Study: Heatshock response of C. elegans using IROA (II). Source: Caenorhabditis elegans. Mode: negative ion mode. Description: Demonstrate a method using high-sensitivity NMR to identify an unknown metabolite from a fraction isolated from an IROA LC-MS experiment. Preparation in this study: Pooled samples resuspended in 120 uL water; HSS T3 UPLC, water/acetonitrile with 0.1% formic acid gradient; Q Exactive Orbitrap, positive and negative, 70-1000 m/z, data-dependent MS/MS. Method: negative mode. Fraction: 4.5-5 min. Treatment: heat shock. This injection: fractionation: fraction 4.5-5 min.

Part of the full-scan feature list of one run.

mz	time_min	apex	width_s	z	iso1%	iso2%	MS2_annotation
203.092	4.82	3.9e6	5	1	8	-	C9H15O5-
161.081	4.84	3.7e6	10	-	-	-	C7H13O4-
157.050	4.84	1.8e6	5	1	7	-
190.054	4.84	1.8e6	4	-	-	-
160.040	4.84	8.0e5	7	-	-	-
326.087	4.84	7.3e5	5	-	-	-
91.004	4.86	9.2e6	10	-	-	-
341.063	4.86	1.9e6	5	-	-	-
351.097	4.86	1.8e6	5	-	-	-
352.100	4.86	1.6e6	5	-	-	-
342.067	4.86	1.0e6	5	1	28	-
350.093	4.86	8.8e5	5	-	-	-
169.050	4.86	7.9e5	6	-	-	-
187.097	4.86	6.9e5	9	-	-	-
131.071	4.88	4.6e7	5	1	7	1
344.098	4.88	9.4e6	5	-	-	-
345.101	4.88	6.3e6	5	1	32	7
356.138	4.88	5.8e6	5	-	-	-
357.141	4.88	5.6e6	5	1	3	2
199.058	4.88	4.5e6	5	-	-	-
355.134	4.88	3.6e6	5	-	-	-
354.131	4.88	1.9e6	5	-	-	-
261.028	4.88	1.0e6	5	-	-	-
353.128	4.88	9.0e5	5	-	-	-
151.040	4.90	4.1e6	5	1	8	-
129.055	4.90	2.5e6	7	1	15	-	C6H9O3-
183.988	4.90	1.4e6	3	-	-	-
272.106	4.91	9.0e5	4	-	-	-
265.082	4.91	8.1e5	4	-	-	-
175.061	4.97	1.4e6	5	-	-	-
205.071	4.97	1.0e6	5	-	-	-	C8H13O6-
152.978	4.99	7.5e5	112	-	-	-
445.112	5.01	8.1e5	5	-	-	-
432.069	5.01	7.1e5	5	-	-	-
435.079	5.01	7.1e5	5	-	-	-
433.072	5.01	7.0e5	5	-	-	-
444.109	5.01	6.9e5	5	-	-	-
91.004	5.07	8.9e6	7	-	-	-
145.050	5.07	7.5e6	7	1	6	1
154.974	5.09	1.7e6	186	-	-	-
137.024	5.11	1.0e7	5	1	19	3
144.047	5.11	1.4e6	5	-	-	-
146.961	5.11	8.5e5	32	-	-	-
203.092	5.13	1.3e6	5	-	-	-
201.076	5.19	2.7e6	5	1	8	-
249.035	5.19	1.2e6	4	-	-	-
159.066	5.21	2.5e7	5	1	8	-
91.004	5.21	8.9e6	7	-	-	-
181.048	5.21	3.9e6	4	-	-	-
243.018	5.21	1.1e6	4	-	-	-
165.019	5.25	1.9e8	5	1	9	1
121.029	5.25	3.7e7	5	1	7	-
233.006	5.25	6.4e6	5	1	8	-
353.027	5.25	6.2e6	3	-	-	-
248.971	5.25	3.2e6	5	-	-	-
254.988	5.25	3.1e6	5	1	10	-
316.958	5.25	1.3e6	5	-	-	-
264.943	5.25	1.0e6	5	-	-	-
91.004	5.27	1.0e7	16	-	-	-
213.033	5.29	1.0e6	5	-	-	-
159.066	5.40	2.7e6	7	1	7	-
127.076	5.42	7.3e5	5	-	-	-
91.004	5.52	9.8e6	19	-	-	-
190.928	5.56	3.2e6	183	-	-	-
242.943	5.56	2.7e6	236	-	-	-
310.930	5.56	8.3e5	218	-	-	-
174.955	5.58	1.7e7	274	-	-	-
231.086	5.66	1.2e6	5	-	-	-	C10H15O6-
91.004	5.74	9.6e6	11	-	-	-
146.938	5.74	2.3e6	185	1	3	-
158.978	5.74	9.5e5	296	-	-	-
121.029	5.76	3.7e6	5	1	5	2
128.053	5.76	1.5e6	5	1	15	-
168.989	5.76	1.2e6	6	-	-	-
212.978	5.76	9.4e5	6	-	-	-
89.025	5.90	9.9e5	7	-	-	-
173.081	5.92	2.5e6	5	1	9	-
132.867	5.92	1.2e6	210	-	-	-
407.130	5.92	7.3e5	5	-	-	-
134.865	6.00	8.6e5	169	-	-	-
211.051	6.04	2.7e6	5	-	-	-
180.973	6.04	2.5e6	264	-	-	-
205.030	6.04	1.0e6	5	1	18	-
210.047	6.04	1.0e6	5	-	-	-
89.025	6.04	9.4e5	6	-	-	-
112.986	6.06	2.1e7	105	-	-	-	C2F3O2-
136.040	6.06	5.0e6	6	-	-	-
143.063	6.06	4.3e6	6	-	-	-
204.027	6.06	2.7e6	5	-	-	-
142.060	6.06	1.8e6	6	-	-	-
137.043	6.06	1.7e6	6	1	15	4
91.004	6.14	9.4e6	24	-	-	-
89.025	6.22	9.8e5	22	-	-	-
171.066	6.22	7.5e5	5	-	-	-
91.004	6.23	9.6e6	10	-	-	-
343.139	6.38	2.9e6	5	1	16	-	C16H23O8-
91.004	6.45	9.1e6	13	-	-	-
112.986	6.61	2.1e7	163	-	-	-	C2F3O2-
91.004	6.61	9.1e6	11	-	-	-
187.097	6.65	3.0e6	5	1	10	-	Azelaic acid, C9H16O4 [M-H]-
228.993	6.65	1.4e6	31	1	5	-	C4H3F6O4-
198.080	6.67	1.1e6	5	1	17	23
191.057	6.67	9.9e5	5	-	-	-
194.067	6.67	8.1e5	5	-	-	-
190.050	6.67	7.9e5	5	-	-	-
201.090	6.67	7.6e5	5	-	-	-
197.073	6.67	6.9e5	5	-	-	-
91.004	6.69	9.2e6	8	-	-	-
182.988	6.69	7.9e6	31	1	3	-	C3HF6O2-
144.045	6.73	8.4e5	6	-	-	-
91.004	6.75	8.4e6	5	-	-	-
89.025	6.81	9.4e5	14	-	-	-
91.004	6.99	8.9e6	5	-	-	-
146.961	7.01	9.8e5	267	-	-	-
137.024	7.03	1.9e6	6	1	14	-
89.025	7.07	9.0e5	6	-	-	-
91.004	7.11	9.1e6	11	-	-	-
89.025	7.15	8.9e5	8	-	-	-
91.004	7.19	7.9e6	5	-	-	-
138.019	7.24	6.7e6	5	-	-	-
196.024	7.32	1.3e7	6	1	9	1
91.004	7.32	9.2e6	13	-	-	-
201.113	7.34	6.2e6	5	1	12	-
223.094	7.34	9.7e5	5	-	-	-	C10H16NaO4-
89.025	7.42	8.8e5	14	-	-	-
91.004	7.48	8.7e6	13	-	-	-
89.025	7.56	8.4e5	12	-	-	-
89.025	7.76	8.7e5	11	-	-	-
126.905	7.88	1.4e6	370	-	-	-
91.004	8.08	9.1e6	10	-	-	-
213.015	8.10	3.3e7	5	1	8	1
91.004	8.24	8.7e6	7	-	-	-
178.840	8.32	6.8e5	193	-	-	-
442.971	8.38	1.3e7	6	1	8	1
510.958	8.38	1.6e6	6	1	10	-
488.976	8.38	1.2e6	6	1	11	-
91.004	8.40	9.0e6	15	-	-	-
178.842	8.42	1.5e6	203	-	-	-
91.004	8.62	8.1e6	11	-	-	-
178.842	8.66	1.5e6	13	-	-	-
91.004	8.85	7.9e6	14	-	-	-
178.842	8.97	1.6e6	14	-	-	-
91.004	9.04	7.9e6	15	-	-	-
193.086	9.15	1.7e6	5	1	12	-
112.986	9.17	1.8e7	8	-	-	-	C2F3O2-
178.842	9.17	1.6e6	11	-	-	-
412.965	9.22	8.6e5	5	1	9	-
113.002	9.25	6.8e5	11	-	-	-
91.004	9.33	7.3e6	12	-	-	-
178.842	9.33	1.6e6	19	-	-	-
113.002	9.33	7.3e5	10	-	-	-
91.004	9.53	7.8e6	32	-	-	-
113.002	9.55	7.4e5	10	-	-	-
178.842	9.63	1.5e6	11	-	-	-
366.939	9.75	2.3e6	6	1	7	32
293.175	9.75	1.2e6	6	1	19	-
200.954	9.75	7.2e5	6	-	-	-
113.002	9.77	8.2e5	10	-	-	-
178.842	9.85	1.5e6	11	-	-	-
191.107	9.91	7.8e5	43	-	-	-
113.002	9.95	7.9e5	13	-	-	-
395.243	9.95	6.8e5	5	1	24	-
178.842	10.05	1.5e6	13	-	-	-
162.982	10.17	1.9e6	6	1	3	-
118.992	10.17	1.3e6	6	-	-	-
178.842	10.21	1.5e6	12	-	-	-
239.128	10.29	8.0e5	5	-	-	-	C13H19O4-
265.147	10.37	5.4e6	6	1	12	5
178.842	10.39	1.5e6	11	-	-	-
293.175	10.45	1.8e6	5	1	20	-	C17H25O4-
194.082	10.50	1.6e6	5	1	11	-
113.002	10.68	9.4e5	34	-	-	-
178.842	10.74	1.4e6	11	-	-	-
208.097	10.86	7.5e5	6	1	11	-
91.004	10.90	6.6e6	8	-	-	-
482.927	10.94	1.2e6	6	1	8	31
200.954	10.94	7.7e5	5	-	-	-
253.082	10.98	9.4e5	6	1	11	3
309.173	11.02	2.6e6	5	1	15	20
91.004	11.10	6.6e6	12	-	-	-
353.199	11.33	1.7e6	5	1	17	4
532.923	11.41	3.0e6	6	1	9	32
558.923	11.41	1.1e6	6	1	11	31
397.225	11.51	9.6e5	5	1	20	-
293.178	11.55	1.8e6	6	1	13	4	C14H29O4S-
496.353	11.57	8.7e5	7	-	-	-
112.986	11.59	1.7e7	7	-	-	-
478.292	11.59	6.0e6	7	-	-	-
479.296	11.59	5.7e6	7	-	-	-
480.299	11.59	3.1e6	7	1	40	14
499.363	11.59	3.0e6	7	-	-	-
500.366	11.59	2.7e6	7	-	-	-
498.359	11.59	2.3e6	7	-	-	-
501.369	11.59	1.8e6	7	1	3	-
497.356	11.59	1.5e6	7	-	-	-
113.002	11.69	1.3e6	62	-	-	-
113.002	11.83	1.2e6	11	-	-	-
91.004	11.85	5.5e6	5	-	-	-
788.973	11.91	2.6e6	6	1	16	2
113.002	12.03	1.3e6	11	1	1	-
91.004	12.22	5.7e6	17	-	-	-
113.002	12.22	1.3e6	8	-	-	-
91.004	12.34	6.0e6	4	-	-	-
648.912	12.38	1.1e6	9	1	11	32
113.002	12.42	1.4e6	12	-	-	-
113.002	12.58	1.5e6	17	-	-	-
91.004	12.79	4.8e6	5	-	-	-
698.909	12.83	3.5e6	6	1	13	32
724.908	12.83	9.2e5	6	1	16	30
91.004	12.85	5.7e6	7	-	-	-
91.004	12.91	5.3e6	5	-	-	-
113.002	12.91	1.5e6	6	-	-	-
113.002	12.99	1.4e6	7	-	-	-
91.004	13.15	5.2e6	9	-	-	-
91.004	13.33	4.9e6	5	-	-	-
